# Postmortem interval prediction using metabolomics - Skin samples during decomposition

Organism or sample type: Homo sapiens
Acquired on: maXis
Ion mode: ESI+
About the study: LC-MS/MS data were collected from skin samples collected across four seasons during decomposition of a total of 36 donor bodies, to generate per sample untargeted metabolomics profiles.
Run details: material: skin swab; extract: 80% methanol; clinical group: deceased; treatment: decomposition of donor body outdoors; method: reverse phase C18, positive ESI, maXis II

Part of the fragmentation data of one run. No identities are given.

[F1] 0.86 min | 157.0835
{"peak_mz": [95.0882, 114.8929, 139.1129, 157.0844],
 "abundance": [36, 12, 35, 999]}

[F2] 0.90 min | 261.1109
{"peak_mz": [109.0907, 122.0927, 130.0427, 132.1022, 144.8155, 151.0663, 159.0901, 163.0797, 171.0763, 172.0948, 178.1109, 182.1180, 188.1329, 189.0982, 190.0582, 195.0904, 197.1261, 202.1516, 203.1079, 204.1045, 207.0983, 209.0234, 215.0239, 217.1519, 227.1376, 235.1451, 236.9834, 242.1271, 242.1822, 243.1069, 243.1364, 243.1988, 245.0925, 245.2236, 257.1420, 257.9883],
 "abundance": [75, 58, 96, 113, 44, 105, 61, 67, 85, 53, 90, 69, 50, 358, 56, 119, 252, 81, 78, 101, 136, 59, 85, 70, 96, 56, 50, 56, 73, 130, 999, 59, 55, 81, 88, 76]}

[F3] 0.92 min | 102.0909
{"peak_mz": [102.0709, 102.0898],
 "abundance": [215, 999]}

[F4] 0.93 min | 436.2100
{"peak_mz": [105.0257, 105.0721, 106.0606, 113.0610, 122.0951, 123.1019, 142.9494, 166.0227, 169.0163, 182.0589, 221.0830, 233.0643, 258.0996, 267.1490, 273.1288, 280.0874, 286.2068, 302.1109, 305.0498, 305.0789, 305.2528, 309.1682, 316.0739, 317.0441, 317.1099, 319.0717, 327.1609, 335.2369, 337.0721, 337.1100, 338.1157, 417.1509],
 "abundance": [47, 273, 64, 77, 999, 113, 52, 61, 43, 49, 55, 42, 51, 51, 54, 75, 58, 42, 48, 53, 69, 51, 61, 42, 63, 51, 63, 49, 50, 130, 51, 57]}

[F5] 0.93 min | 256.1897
{"peak_mz": [96.0724, 97.1038, 105.0281, 105.0667, 113.9660, 117.0884, 121.0960, 122.0951, 125.0847, 126.0476, 134.0978, 143.1008, 149.1347, 151.1252, 153.1257, 157.0595, 157.0809, 163.0580, 163.0834, 187.1709, 189.0490, 195.9668, 197.0721, 209.0340, 219.2175, 223.0995, 237.1196, 239.0073, 239.0845, 239.1239, 244.2384],
 "abundance": [120, 198, 296, 423, 122, 103, 112, 999, 122, 139, 53, 76, 93, 129, 57, 124, 363, 139, 122, 122, 84, 127, 84, 129, 55, 98, 108, 88, 65, 229, 167]}

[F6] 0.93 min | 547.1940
{"peak_mz": [192.0538, 203.1438, 233.0775, 234.0834, 317.0867, 337.1041, 337.1469, 338.1029, 499.1423],
 "abundance": [43, 45, 130, 45, 47, 999, 59, 203, 41]}

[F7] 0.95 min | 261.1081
{"peak_mz": [127.0626, 145.0918, 158.0883, 160.1009, 175.0139, 179.0968, 188.0864, 195.0763, 197.1304, 203.0706, 206.1096, 224.1323, 232.1499, 236.9923, 237.0649, 243.0081, 243.0803, 243.1316, 244.1393, 259.1586],
 "abundance": [167, 191, 131, 418, 267, 131, 163, 410, 123, 295, 163, 127, 223, 203, 167, 103, 223, 999, 227, 96]}

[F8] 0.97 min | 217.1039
{"peak_mz": [95.0507, 98.9856, 100.0764, 113.0568, 115.1157, 125.0889, 130.0532, 132.0969, 141.0890, 145.8325, 157.0801, 158.1169, 201.1699, 217.1049],
 "abundance": [374, 127, 123, 227, 131, 179, 211, 139, 283, 72, 215, 271, 231, 999]}

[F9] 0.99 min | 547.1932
{"peak_mz": [149.0367, 233.0616, 233.0831, 283.0291, 309.1198, 337.0451, 337.1035, 338.0711, 338.1108],
 "abundance": [40, 98, 71, 40, 46, 58, 999, 100, 259]}

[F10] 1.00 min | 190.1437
{"peak_mz": [105.0404, 120.0844, 130.1229, 130.8289, 140.0061, 155.0716, 163.0426, 167.0614, 171.1126, 172.0395, 172.1311, 173.0532, 187.0124],
 "abundance": [581, 500, 469, 122, 693, 632, 520, 693, 500, 336, 999, 530, 418]}

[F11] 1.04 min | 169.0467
{"peak_mz": [168.0678, 168.1357, 169.0251, 169.0462, 169.0778, 169.1303, 169.1658],
 "abundance": [275, 305, 251, 999, 171, 215, 47]}

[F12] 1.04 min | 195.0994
{"peak_mz": [84.0919, 147.0909, 161.0999, 176.0725, 179.0508],
 "abundance": [491, 449, 474, 432, 999]}

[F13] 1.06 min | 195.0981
{"peak_mz": [105.0330, 112.0888, 133.0900, 148.0925, 175.0136, 176.1147, 177.0768, 193.0300, 195.0949],
 "abundance": [74, 63, 61, 46, 111, 82, 72, 82, 999]}

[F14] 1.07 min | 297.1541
{"peak_mz": [94.0784, 99.0844, 107.0764, 110.0724, 112.0903, 156.0404, 156.0766, 156.1233, 157.0799, 159.1184, 160.9851, 178.0635, 180.0843, 181.0884, 182.0453, 189.0290, 194.0722, 195.0864, 200.9960, 224.0751, 236.0052, 238.9570, 251.2320, 252.0408, 252.1613, 252.9948, 257.2503, 261.2127, 275.2577, 279.1245, 279.1976, 279.2904, 280.1477, 295.0882, 295.1534, 297.1557],
 "abundance": [109, 114, 49, 270, 106, 73, 261, 54, 85, 68, 111, 87, 84, 95, 107, 74, 68, 81, 84, 81, 63, 65, 119, 51, 125, 60, 76, 68, 68, 123, 111, 28, 55, 87, 70, 999]}

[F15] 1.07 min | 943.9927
{"peak_mz": [189.0310, 259.1912, 298.8470, 310.0825, 337.0934, 381.9774, 386.9052, 390.8828, 454.1281, 470.1431, 492.9739, 509.0258, 513.0565, 574.9418, 608.1404, 629.2871, 657.9251, 684.0359, 751.8953, 778.0687, 829.9625, 850.2009, 943.9891],
 "abundance": [76, 101, 45, 54, 81, 88, 73, 127, 49, 54, 83, 41, 73, 107, 44, 49, 62, 75, 29, 44, 68, 23, 999]}

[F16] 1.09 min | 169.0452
{"peak_mz": [150.0679, 151.0801, 169.0482],
 "abundance": [134, 143, 999]}

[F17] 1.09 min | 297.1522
{"peak_mz": [93.0718, 110.0723, 138.0614, 139.0404, 142.0694, 153.1230, 156.0726, 157.0706, 160.9882, 163.1232, 173.1223, 175.1162, 177.0446, 178.0574, 195.1007, 213.0165, 223.9494, 233.1885, 234.0643, 239.2223, 239.2439, 248.0910, 251.1225, 257.2469, 278.1875, 290.9755, 295.1588, 297.1518],
 "abundance": [68, 189, 101, 102, 61, 71, 224, 92, 43, 36, 101, 76, 94, 80, 76, 85, 80, 104, 94, 55, 73, 68, 66, 61, 24, 52, 90, 999]}

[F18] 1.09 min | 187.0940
{"peak_mz": [125.0949, 168.0493, 169.0647, 170.1219, 187.0937],
 "abundance": [188, 152, 145, 101, 999]}

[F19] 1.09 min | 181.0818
{"peak_mz": [103.0780, 105.0731, 134.0585, 137.0858],
 "abundance": [389, 881, 762, 999]}

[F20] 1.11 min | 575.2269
{"peak_mz": [135.0951, 215.0336, 221.0409, 224.9592, 228.9149, 231.1676, 233.0459, 233.0698, 233.1136, 236.0519, 258.0897, 258.1187, 261.1071, 262.0718, 262.1103, 264.1100, 271.1068, 279.0518, 282.9801, 290.0983, 311.0716, 326.0206, 326.9624, 335.1880, 336.9510, 337.0992, 338.1068, 364.1079, 365.1317, 366.1383, 390.0770, 404.2022, 445.2062, 469.0126, 516.1688, 572.3241],
 "abundance": [57, 70, 59, 61, 48, 115, 87, 48, 46, 65, 54, 57, 312, 61, 82, 49, 65, 60, 63, 74, 52, 52, 52, 71, 48, 808, 247, 69, 999, 311, 49, 51, 85, 54, 75, 64]}

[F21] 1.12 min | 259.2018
{"peak_mz": [87.0922, 110.1004, 140.1010, 155.0337, 157.0778, 165.0565, 169.0917, 182.1544, 184.1752, 189.1190, 190.1233, 195.0681, 196.1346, 196.1696, 197.1613, 208.1810, 214.1521, 217.0143, 225.1244, 226.1862, 235.1013, 242.1014, 242.1603, 243.0263, 244.1830, 251.0046, 257.2452, 259.2045],
 "abundance": [89, 89, 89, 87, 94, 69, 150, 119, 170, 92, 54, 92, 98, 105, 83, 123, 89, 70, 78, 90, 90, 94, 195, 83, 63, 92, 72, 999]}

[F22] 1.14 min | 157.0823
{"peak_mz": [97.0630, 100.1120, 139.0788, 157.0834],
 "abundance": [267, 93, 137, 999]}

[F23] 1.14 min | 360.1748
{"peak_mz": [105.0321, 122.0970, 129.0971, 149.0698, 163.0179, 163.0744, 164.0794, 176.0388, 185.0396, 185.1121, 200.1688, 213.1368, 213.1560, 233.0573, 252.0879, 261.1156, 261.1385, 285.1335, 301.1653, 302.1861, 318.0550, 320.1050, 325.1411, 342.9994, 343.1417],
 "abundance": [112, 48, 54, 67, 43, 999, 251, 53, 53, 77, 71, 49, 47, 64, 67, 40, 73, 40, 88, 78, 59, 46, 62, 58, 61]}

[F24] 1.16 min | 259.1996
{"peak_mz": [130.0661, 132.1079, 153.0132, 163.0609, 178.1591, 184.1647, 195.0980, 196.1649, 223.1004, 236.0563, 241.0937, 241.9827, 242.1630, 255.0798, 259.1975],
 "abundance": [166, 257, 329, 212, 151, 204, 269, 197, 242, 163, 125, 166, 148, 144, 999]}

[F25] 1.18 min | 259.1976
{"peak_mz": [91.0497, 118.9045, 118.9286, 130.0853, 160.1373, 166.1326, 168.1701, 171.0298, 177.1368, 181.0942, 184.1705, 186.1106, 189.0379, 190.1451, 193.0095, 196.1741, 199.0982, 205.0405, 210.0913, 211.1240, 213.0116, 214.1089, 214.1368, 223.0455, 224.1053, 229.0271, 234.0912, 234.9900, 235.9652, 237.0467, 239.0430, 241.0441, 241.2030, 242.1102, 244.1570, 259.1979],
 "abundance": [207, 143, 49, 149, 143, 146, 43, 97, 49, 180, 201, 100, 161, 155, 113, 231, 177, 174, 46, 40, 140, 146, 107, 137, 116, 119, 113, 64, 73, 152, 146, 146, 143, 149, 107, 999]}

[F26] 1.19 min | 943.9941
{"peak_mz": [306.8347, 365.1230, 376.1385, 421.8238, 424.4941, 430.1228, 460.9469, 503.8050, 552.1181, 578.0606, 608.8909, 627.9302, 631.6277, 635.6243, 683.5707, 752.0559, 784.8745, 852.7525, 927.5405, 941.0246, 943.9901],
 "abundance": [72, 66, 64, 97, 113, 21, 109, 39, 60, 53, 62, 55, 93, 97, 78, 62, 53, 56, 23, 97, 999]}

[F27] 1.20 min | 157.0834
{"peak_mz": [97.0643, 100.1140, 101.0641, 116.9590, 138.0656, 139.0774, 157.0844],
 "abundance": [57, 63, 91, 53, 70, 69, 999]}

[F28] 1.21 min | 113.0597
{"peak_mz": [95.0519, 113.0613],
 "abundance": [153, 999]}

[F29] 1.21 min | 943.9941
{"peak_mz": [159.0906, 284.1875, 337.0117, 339.1120, 339.1758, 415.4877, 442.9590, 451.4188, 480.3452, 499.8444, 535.0784, 555.9695, 592.8557, 604.5613, 657.9661, 806.9612, 943.9838],
 "abundance": [89, 67, 55, 67, 27, 91, 84, 117, 58, 51, 55, 57, 64, 87, 33, 38, 999]}

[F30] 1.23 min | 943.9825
{"peak_mz": [195.0037, 211.1359, 254.8929, 267.0786, 280.3439, 287.0439, 293.1189, 337.2325, 358.9823, 423.0320, 440.8859, 471.1286, 513.9934, 528.1492, 654.1133, 699.0089, 699.7034, 706.0888, 731.2764, 751.2170, 790.0335, 798.8233, 809.0601, 811.1243, 837.9863, 868.2173, 943.9865],
 "abundance": [116, 127, 80, 58, 40, 71, 40, 91, 89, 107, 132, 31, 112, 60, 80, 65, 49, 109, 85, 54, 60, 78, 80, 67, 54, 54, 999]}

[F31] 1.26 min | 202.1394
{"peak_mz": [77.0578, 99.0410, 102.0509, 126.0977, 138.1229, 144.0982, 156.1217, 156.1369, 158.1219, 165.0988, 166.0795, 167.0666, 183.1096, 183.1313, 184.1351, 185.0869, 186.0926],
 "abundance": [440, 321, 339, 550, 532, 559, 495, 678, 504, 477, 486, 568, 568, 532, 110, 999, 504]}

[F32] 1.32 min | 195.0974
{"peak_mz": [94.9096, 102.0942, 120.0773, 161.0895, 164.0838, 179.1181, 195.0955],
 "abundance": [43, 105, 165, 89, 72, 108, 999]}

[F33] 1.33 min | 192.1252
{"peak_mz": [95.0826, 176.0951],
 "abundance": [999, 999]}

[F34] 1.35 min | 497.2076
{"peak_mz": [337.0579, 337.1012, 338.1098, 365.1162, 365.1389],
 "abundance": [150, 999, 285, 41, 48]}

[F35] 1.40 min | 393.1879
{"peak_mz": [99.0819, 149.0247, 183.0758, 183.0991, 189.1214, 211.0860, 230.0738, 232.1757, 233.0777, 233.9901, 234.0849, 235.0446, 235.0850, 236.0678, 238.9974, 250.0586, 261.1086, 303.1645, 313.2066, 327.1375, 329.1960, 391.1773],
 "abundance": [58, 68, 50, 133, 59, 40, 61, 48, 999, 40, 249, 61, 53, 78, 51, 57, 42, 49, 40, 42, 40, 55]}

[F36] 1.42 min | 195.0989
{"peak_mz": [179.1044, 195.0956],
 "abundance": [190, 999]}

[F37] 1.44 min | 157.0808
{"peak_mz": [113.0585, 128.1092, 128.1465, 139.0511],
 "abundance": [833, 777, 685, 999]}

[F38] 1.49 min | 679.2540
{"peak_mz": [337.0981, 338.1031, 365.1335, 366.0482, 366.1411],
 "abundance": [471, 147, 999, 48, 174]}

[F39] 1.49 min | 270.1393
{"peak_mz": [107.0623, 108.0523, 143.1040, 149.0578, 157.0591, 157.0777, 178.1234, 179.1209, 181.1300, 181.1581, 185.0471, 210.1433, 216.9908, 224.1365, 224.1623, 229.2327, 235.1991, 242.0516, 251.1915, 252.1306, 253.1124, 253.1408, 261.0050, 268.0606, 270.1419],
 "abundance": [135, 133, 130, 115, 176, 146, 125, 246, 90, 75, 168, 125, 130, 151, 120, 95, 95, 98, 148, 256, 83, 181, 108, 100, 999]}

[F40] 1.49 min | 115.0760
{"peak_mz": [114.0944, 115.0432, 115.0728],
 "abundance": [577, 51, 999]}
